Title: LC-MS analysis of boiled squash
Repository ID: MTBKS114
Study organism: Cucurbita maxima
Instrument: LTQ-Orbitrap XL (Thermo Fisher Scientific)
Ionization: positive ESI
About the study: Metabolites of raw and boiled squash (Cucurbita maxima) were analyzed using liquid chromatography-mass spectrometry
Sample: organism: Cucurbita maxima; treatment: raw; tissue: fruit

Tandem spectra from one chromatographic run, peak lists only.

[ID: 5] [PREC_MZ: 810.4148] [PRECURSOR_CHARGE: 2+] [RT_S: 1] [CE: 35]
MZ	relative abundance
308.222	5
421.357	3
456.115	3
666.051	23
666.928	5
680.064	81
680.959	12
722.288	12
722.997	15
727.646	10
728.508	4
736.263	100
737.029	87
780.189	3
787.803	13
788.501	17
793.557	12
994.391	5
995.310	3
1065.379	14
1066.422	8
1067.538	3
1164.502	32
1165.513	16
1166.583	7
1221.475	15
1222.490	8
1223.552	3

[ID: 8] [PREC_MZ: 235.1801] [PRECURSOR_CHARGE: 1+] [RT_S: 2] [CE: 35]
MZ	relative abundance
86.060	100
87.134	6

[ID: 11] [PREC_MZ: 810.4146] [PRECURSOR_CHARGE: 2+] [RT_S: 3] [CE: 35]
MZ	relative abundance
308.218	4
538.335	4
666.057	24
667.051	4
671.254	4
679.269	4
680.024	96
681.013	14
722.353	14
723.084	14
727.653	10
728.613	4
736.283	99
736.993	100
787.853	15
788.480	19
793.197	11
794.038	5
994.347	8
995.364	4
1065.445	15
1066.465	8
1164.483	38
1165.564	20
1166.659	4
1221.615	14
1222.506	8
1223.493	3

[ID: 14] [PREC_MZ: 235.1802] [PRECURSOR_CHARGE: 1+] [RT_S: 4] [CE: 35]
MZ	relative abundance
86.031	100
87.088	5

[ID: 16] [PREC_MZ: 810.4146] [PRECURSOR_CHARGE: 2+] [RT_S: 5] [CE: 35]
MZ	relative abundance
308.206	5
456.238	3
538.191	3
555.400	2
666.083	24
666.910	5
680.056	87
681.022	8
722.606	21
723.510	5
727.604	8
728.507	3
736.354	100
737.045	79
787.777	11
788.552	17
793.171	12
794.095	6
994.391	7
995.482	3
1065.421	13
1066.390	6
1164.525	32
1165.454	18
1166.504	6
1221.521	14
1222.470	8
1223.588	3

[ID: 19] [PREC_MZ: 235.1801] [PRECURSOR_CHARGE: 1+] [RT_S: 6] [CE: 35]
MZ	relative abundance
86.037	100
87.059	5

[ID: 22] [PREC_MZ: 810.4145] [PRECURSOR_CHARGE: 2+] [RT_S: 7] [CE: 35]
MZ	relative abundance
308.206	2
439.235	2
456.257	2
538.220	2
665.837	10
666.539	7
671.143	2
679.780	27
680.478	28
722.617	11
723.604	3
727.701	5
736.098	8
736.733	100
787.827	11
788.458	5
789.066	3
793.171	6
793.909	3
994.392	4
1065.382	8
1066.458	4
1164.448	17
1165.444	9
1166.512	4
1221.417	8
1222.516	6
1223.531	2

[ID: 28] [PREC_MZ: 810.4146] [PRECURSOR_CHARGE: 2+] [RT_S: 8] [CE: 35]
MZ	relative abundance
308.186	5
439.227	4
456.272	4
666.035	25
666.851	4
671.383	4
680.010	92
680.979	11
722.388	15
723.014	15
727.622	6
728.526	4
736.315	99
737.013	100
788.054	28
788.966	6
793.122	11
794.086	5
994.276	8
995.478	4
1065.390	12
1066.407	8
1164.467	34
1165.493	18
1166.530	6
1221.437	15
1222.461	9
1223.520	4

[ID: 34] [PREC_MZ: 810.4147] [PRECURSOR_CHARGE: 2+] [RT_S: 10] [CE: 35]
MZ	relative abundance
308.122	4
439.188	3
456.143	3
665.788	12
666.565	14
679.805	49
680.478	40
681.451	2
722.592	22
723.613	4
727.639	7
728.619	3
736.324	100
737.053	73
788.090	23
788.929	4
792.788	5
793.522	11
994.449	7
995.323	3
1065.324	12
1066.451	8
1164.469	28
1165.454	15
1166.492	4
1221.515	12
1222.478	8
1223.530	3

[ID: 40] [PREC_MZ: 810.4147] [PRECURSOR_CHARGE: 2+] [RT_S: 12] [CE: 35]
MZ	relative abundance
308.265	4
456.202	3
538.289	3
555.252	3
666.094	24
666.897	4
679.776	45
680.496	43
722.378	17
723.123	15
727.752	10
736.284	100
737.051	96
787.935	22
788.872	8
793.101	11
794.131	6
801.693	3
994.399	6
995.296	3
1065.388	12
1066.452	7
1164.532	31
1165.474	19
1166.546	5
1221.527	16
1222.540	9
1223.564	3

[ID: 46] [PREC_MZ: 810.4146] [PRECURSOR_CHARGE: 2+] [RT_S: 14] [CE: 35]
MZ	relative abundance
308.182	2
456.208	2
538.201	2
555.332	2
666.070	13
667.009	3
680.039	54
680.989	8
722.326	7
723.028	10
727.733	6
728.571	2
736.520	100
737.425	14
780.311	2
787.813	9
788.592	7
792.932	4
793.582	6
994.403	5
995.393	2
1065.449	8
1066.422	4
1164.459	21
1165.470	11
1166.487	3
1221.453	9
1222.552	5

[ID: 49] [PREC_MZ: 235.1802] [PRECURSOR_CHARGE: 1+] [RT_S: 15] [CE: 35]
MZ	relative abundance
86.047	100
87.130	5
